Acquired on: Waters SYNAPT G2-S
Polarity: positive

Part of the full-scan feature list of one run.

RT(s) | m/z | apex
15 | 706.1335 | 1.4e3
18 | 649.4307 | 3.9e2
18 | 164.1070 | 3.0e2
27 | 720.5176 | 3.2e2
31 | 253.1418 | 2.8e2
35 | 813.6023 | 7.3e2
35 | 268.2983 | 7.2e2
35 | 813.6391 | 6.0e2
35 | 320.2945 | 4.6e2
35 | 849.4472 | 3.4e2
39 | 209.1725 | 2.4e3
39 | 280.1888 | 5.1e2
39 | 371.3251 | 4.3e2
39 | 297.0436 | 3.6e2
43 | 409.2704 | 7.5e2
43 | 827.6537 | 6.7e2
43 | 156.1498 | 5.0e2
43 | 237.0786 | 3.5e2
47 | 252.1700 | 5.9e2
47 | 238.1804 | 5.1e2
47 | 417.0333 | 4.6e2
47 | 837.2204 | 4.2e2
47 | 489.0556 | 4.1e2
47 | 158.1541 | 3.9e2
47 | 149.0601 | 3.7e2
52 | 266.9968 | 8.6e2
52 | 371.2249 | 5.8e2
52 | 195.1586 | 5.3e2
52 | 271.1517 | 5.1e2
52 | 326.9643 | 5.1e2
52 | 429.2961 | 4.0e2
52 | 556.4371 | 3.1e2
55 | 170.1287 | 6.2e2
55 | 802.6364 | 4.3e2
55 | 732.5359 | 3.9e2
55 | 665.4148 | 3.7e2
55 | 719.5239 | 3.7e2
55 | 539.1675 | 3.4e2
60 | 817.6550 | 1.5e3
60 | 842.6657 | 6.0e2
60 | 141.9130 | 5.0e2
60 | 224.1262 | 4.9e2
60 | 479.6274 | 3.8e2
60 | 270.3141 | 3.8e2
64 | 410.2837 | 4.4e2
64 | 776.5764 | 3.4e2
64 | 794.7192 | 3.4e2
76 | 128.0621 | 6.1e3
76 | 221.0817 | 4.5e3
81 | 118.0656 | 3.9e3
81 | 133.0649 | 3.4e3
84 | 268.1434 | 3.8e3
84 | 289.1413 | 2.5e3
89 | 703.4210 | 3.8e3
93 | 268.2629 | 7.7e3
97 | 253.1944 | 2.5e3
102 | 103.9560 | 4.7e3
114 | 321.1304 | 7.4e3
114 | 584.3045 | 4.5e3
114 | 159.1168 | 3.4e3
119 | 353.2461 | 7.8e3
119 | 682.3286 | 2.5e3
123 | 642.3579 | 7.6e3
123 | 596.2979 | 1.6e3
127 | 288.2161 | 6.6e3
127 | 513.2972 | 4.4e3
127 | 122.0239 | 4.2e3
127 | 702.2975 | 3.7e3
127 | 405.1587 | 2.5e3
127 | 761.4481 | 1.3e3
132 | 415.2524 | 5.3e3
132 | 371.2260 | 4.9e3
132 | 432.2787 | 3.4e3
132 | 194.1538 | 3.3e3
132 | 366.1610 | 2.3e3
132 | 357.1577 | 2.0e3
132 | 836.2348 | 1.7e3
132 | 680.3128 | 1.7e3
132 | 664.4543 | 1.6e3
132 | 373.2339 | 1.6e3
132 | 177.1120 | 1.5e3
132 | 108.0446 | 1.4e3
132 | 816.4918 | 9.9e2
135 | 721.5026 | 5.1e3
135 | 824.5509 | 3.6e3
135 | 154.0501 | 3.3e3
135 | 240.2682 | 2.7e3
135 | 398.2398 | 2.5e3
135 | 643.3639 | 2.1e3
135 | 249.1342 | 2.0e3
135 | 334.3366 | 1.9e3
135 | 499.2380 | 1.8e3
135 | 175.0478 | 1.4e3
135 | 695.3550 | 1.3e3
135 | 124.0246 | 1.2e3
140 | 673.3372 | 7.3e3
140 | 717.3640 | 6.4e3
140 | 761.3891 | 5.2e3
140 | 232.0824 | 4.5e3
140 | 503.3018 | 3.7e3
140 | 435.3134 | 3.3e3
140 | 550.6262 | 3.0e3
140 | 453.1663 | 2.8e3
140 | 705.1290 | 2.8e3
140 | 417.2591 | 2.7e3
140 | 316.2100 | 2.6e3
140 | 724.0973 | 2.5e3
140 | 751.2277 | 2.3e3
140 | 780.1464 | 2.0e3
140 | 288.2890 | 2.0e3
140 | 485.3554 | 1.7e3
140 | 423.3280 | 1.6e3
140 | 803.5367 | 1.5e3
140 | 239.1482 | 1.4e3
140 | 826.5308 | 1.3e3
140 | 212.2366 | 1.2e3
140 | 329.2095 | 1.2e3
140 | 522.2842 | 1.2e3
140 | 677.1814 | 1.0e3
144 | 805.4155 | 5.3e3
144 | 284.3305 | 5.1e3
144 | 612.1808 | 5.0e3
144 | 484.3823 | 2.8e3
144 | 784.4871 | 2.6e3
144 | 849.5014 | 2.2e3
144 | 725.4413 | 2.0e3
144 | 770.5075 | 2.0e3
144 | 781.1442 | 1.7e3
144 | 660.4869 | 1.7e3
144 | 379.3041 | 1.6e3
144 | 786.4990 | 1.5e3
144 | 506.3158 | 1.5e3
144 | 748.5367 | 1.1e3
149 | 248.1502 | 4.8e3
149 | 303.1078 | 3.0e3
149 | 706.1294 | 2.3e3
149 | 230.1395 | 1.7e3
149 | 790.5247 | 1.7e3
149 | 237.1608 | 1.6e3
149 | 323.1957 | 1.5e3
149 | 688.1971 | 1.4e3
149 | 538.1613 | 1.3e3
149 | 221.0841 | 1.2e3
149 | 762.5024 | 1.2e3
149 | 489.3161 | 1.1e3
153 | 284.1135 | 5.2e3
153 | 640.3421 | 4.2e3
153 | 472.3398 | 2.6e3
153 | 299.1377 | 2.5e3
153 | 654.2972 | 2.4e3
153 | 266.1607 | 2.0e3
153 | 704.5116 | 1.6e3
153 | 483.2184 | 1.2e3
153 | 348.3249 | 1.1e3
153 | 772.5784 | 1.0e3
156 | 352.1562 | 6.9e3
156 | 208.0636 | 6.5e3
156 | 395.2540 | 6.5e3
156 | 411.2283 | 6.3e3
156 | 420.2188 | 6.3e3
156 | 211.1473 | 6.3e3
156 | 428.3709 | 6.1e3
156 | 179.0850 | 5.9e3
156 | 295.2032 | 5.8e3
156 | 293.2256 | 5.7e3
156 | 165.0698 | 5.6e3
156 | 225.1631 | 5.4e3
156 | 157.1010 | 5.1e3
156 | 155.0854 | 5.0e3
156 | 368.1878 | 4.6e3
156 | 159.1166 | 4.4e3
156 | 169.1007 | 4.3e3
156 | 366.1711 | 4.2e3
156 | 516.2970 | 3.8e3
156 | 463.3021 | 3.8e3
156 | 237.1632 | 3.6e3
156 | 295.2413 | 3.5e3
156 | 142.0775 | 3.3e3
156 | 309.2565 | 3.3e3
156 | 139.0979 | 3.1e3
156 | 194.1088 | 2.8e3
156 | 603.3632 | 2.8e3
156 | 239.1787 | 2.7e3
156 | 243.1733 | 2.6e3
156 | 500.2806 | 2.6e3
156 | 596.3318 | 2.6e3
156 | 195.1167 | 2.6e3
156 | 253.1945 | 2.5e3
156 | 255.1735 | 2.5e3
156 | 115.0543 | 2.1e3
156 | 122.0716 | 2.0e3
156 | 580.3229 | 1.9e3
156 | 532.3038 | 1.8e3
156 | 251.1781 | 1.7e3
156 | 215.1425 | 1.6e3
156 | 820.5806 | 1.6e3
156 | 762.2176 | 1.6e3
156 | 818.5652 | 1.4e3
156 | 282.0502 | 1.3e3
161 | 199.1479 | 7.5e3
161 | 183.1165 | 6.9e3
161 | 141.0700 | 5.8e3
161 | 227.1794 | 5.5e3
161 | 354.1720 | 5.4e3
161 | 128.0622 | 5.2e3
161 | 213.1632 | 4.9e3
161 | 462.2979 | 4.5e3
161 | 223.1475 | 4.3e3
161 | 152.0620 | 4.3e3
161 | 185.1321 | 4.0e3
161 | 229.1575 | 3.9e3
161 | 197.1318 | 3.7e3
161 | 171.1165 | 3.7e3
161 | 500.2191 | 3.7e3
161 | 241.1581 | 3.7e3
161 | 241.1949 | 3.6e3
161 | 178.0775 | 3.4e3
161 | 181.1012 | 3.1e3
161 | 145.1015 | 3.1e3
161 | 143.0853 | 3.0e3
161 | 598.3332 | 2.7e3
161 | 408.2182 | 2.0e3
161 | 263.1790 | 1.9e3
161 | 131.0853 | 1.8e3
161 | 382.2034 | 1.7e3
161 | 446.3254 | 1.6e3
161 | 793.5498 | 1.1e3
161 | 282.1186 | 1.1e3
165 | 572.3738 | 2.5e3
165 | 218.1377 | 2.5e3
165 | 703.5719 | 2.3e3
170 | 842.5052 | 6.1e3
170 | 552.2780 | 4.4e3
170 | 398.3250 | 3.7e3
170 | 437.2323 | 1.1e3
174 | 169.1335 | 4.5e3
174 | 666.1405 | 3.6e3
174 | 193.1071 | 3.5e3
174 | 802.4741 | 3.1e3
174 | 668.1370 | 2.7e3
174 | 628.1746 | 1.9e3
174 | 277.1036 | 1.9e3
174 | 701.4035 | 1.6e3
174 | 751.1178 | 1.0e3
174 | 368.4234 | 9.3e2
179 | 156.0843 | 4.7e3
179 | 321.1303 | 3.2e3
179 | 693.1607 | 2.8e3
179 | 159.0081 | 2.2e3
179 | 677.1851 | 1.9e3
179 | 143.0305 | 1.9e3
179 | 498.2366 | 1.9e3
179 | 751.2326 | 1.9e3
179 | 726.0929 | 1.8e3
179 | 454.2118 | 1.7e3
182 | 289.0324 | 6.2e3
182 | 558.2462 | 1.9e3
182 | 212.2370 | 1.6e3
182 | 323.1947 | 1.1e3
186 | 393.2071 | 1.7e3
186 | 667.1430 | 1.3e3
186 | 173.1325 | 1.3e3
186 | 411.1813 | 9.5e2
191 | 450.2655 | 4.7e3
191 | 552.3996 | 3.3e3
191 | 652.1635 | 1.8e3
191 | 343.2954 | 1.2e3
191 | 300.1252 | 1.1e3
191 | 508.3346 | 1.1e3
191 | 144.9824 | 1.1e3
191 | 147.1168 | 1.0e3
191 | 233.0779 | 9.8e2
195 | 550.3267 | 7.7e3
195 | 363.2156 | 4.4e3
195 | 550.3842 | 3.9e3
195 | 253.1175 | 1.9e3
195 | 844.5288 | 1.9e3
195 | 614.1795 | 1.1e3
195 | 105.9540 | 1.0e3
195 | 586.3259 | 9.6e2
199 | 504.3422 | 7.4e3
199 | 548.3640 | 6.2e3
199 | 332.2418 | 4.9e3
199 | 538.3838 | 3.2e3
199 | 781.1476 | 1.8e3
199 | 528.3413 | 1.5e3
199 | 239.1046 | 1.4e3
199 | 167.0838 | 1.2e3
199 | 750.5601 | 1.2e3
199 | 636.2473 | 1.1e3
203 | 442.3505 | 6.8e3
203 | 125.0001 | 4.9e3
203 | 191.0227 | 4.2e3
203 | 508.3377 | 3.9e3
203 | 131.0018 | 3.9e3
203 | 119.0354 | 3.6e3
203 | 483.2872 | 2.8e3
203 | 688.3423 | 2.3e3
203 | 258.1096 | 2.3e3
203 | 670.3307 | 2.0e3
203 | 808.5704 | 1.7e3
203 | 308.1845 | 1.3e3
203 | 161.1325 | 1.2e3
208 | 590.1922 | 6.9e3
208 | 515.3119 | 4.6e3
208 | 574.2184 | 4.5e3
208 | 508.3735 | 3.4e3
208 | 514.2807 | 3.3e3
208 | 536.2612 | 3.2e3
208 | 440.3347 | 3.0e3
208 | 594.3054 | 2.5e3
208 | 497.3896 | 1.8e3
208 | 623.4378 | 1.3e3
208 | 546.2945 | 1.2e3
208 | 267.6465 | 8.5e2
208 | 266.9986 | 8.3e2
212 | 335.2359 | 4.0e3
212 | 416.3360 | 3.6e3
212 | 599.4372 | 3.3e3
212 | 626.3628 | 2.0e3
212 | 664.4535 | 9.8e2
215 | 482.3581 | 7.3e3
215 | 414.3195 | 2.8e3
215 | 644.3733 | 1.5e3
215 | 168.0802 | 7.3e2
220 | 564.2460 | 6.0e3
220 | 468.3065 | 4.4e3
220 | 257.1127 | 3.3e3
220 | 664.3414 | 3.1e3
220 | 706.1294 | 1.7e3
220 | 191.0486 | 1.5e3
220 | 120.0811 | 1.1e3
224 | 484.2797 | 5.5e3
224 | 464.3112 | 5.0e3
224 | 627.5309 | 4.8e3
224 | 541.2505 | 3.9e3
224 | 508.2786 | 3.5e3
224 | 779.1470 | 2.5e3
224 | 646.3314 | 2.4e3
224 | 651.5317 | 1.7e3
224 | 340.2911 | 1.4e3
224 | 283.0474 | 9.2e2
224 | 285.3337 | 8.5e2
229 | 462.2971 | 4.7e3
229 | 625.5146 | 2.4e3
229 | 836.5384 | 1.9e3
229 | 751.2332 | 1.5e3
229 | 217.1041 | 1.4e3
233 | 500.2761 | 5.4e3
233 | 599.5008 | 3.1e3
233 | 538.2299 | 2.6e3
233 | 808.5071 | 1.9e3
233 | 558.2405 | 1.9e3
233 | 624.3482 | 1.5e3
233 | 525.2727 | 1.5e3
238 | 530.2017 | 7.0e3
238 | 518.2613 | 6.5e3
238 | 556.2792 | 5.1e3
238 | 844.5210 | 5.0e3
238 | 514.2290 | 5.0e3
238 | 524.2722 | 4.1e3
238 | 771.1578 | 4.0e3
238 | 320.9878 | 3.6e3
238 | 724.0986 | 3.2e3
238 | 578.2008 | 3.1e3
238 | 288.2162 | 3.1e3
238 | 609.2928 | 3.0e3
238 | 114.0665 | 2.9e3
238 | 522.2758 | 2.7e3
238 | 798.3120 | 2.6e3
238 | 506.2607 | 2.5e3
238 | 562.2268 | 2.4e3
238 | 668.1373 | 2.2e3
238 | 220.1328 | 1.7e3
238 | 533.3271 | 1.6e3
238 | 457.2313 | 1.5e3
238 | 551.6291 | 1.4e3
238 | 498.2521 | 1.4e3
238 | 740.0728 | 1.3e3
238 | 742.0711 | 1.3e3
241 | 499.2201 | 7.5e3
241 | 485.2602 | 6.5e3
241 | 548.3088 | 6.3e3
241 | 531.2459 | 6.3e3
241 | 507.2472 | 6.1e3
241 | 487.2777 | 6.1e3
241 | 343.0439 | 6.0e3
241 | 796.5211 | 5.8e3
241 | 267.0579 | 5.7e3
241 | 503.2537 | 5.6e3
241 | 527.0908 | 5.5e3
241 | 565.3250 | 4.9e3
241 | 523.2196 | 4.8e3
241 | 501.2340 | 4.2e3
241 | 516.2446 | 4.1e3
241 | 305.0139 | 3.9e3
241 | 820.5217 | 3.4e3
241 | 650.1651 | 3.4e3
241 | 280.0954 | 3.4e3
241 | 431.2743 | 3.2e3
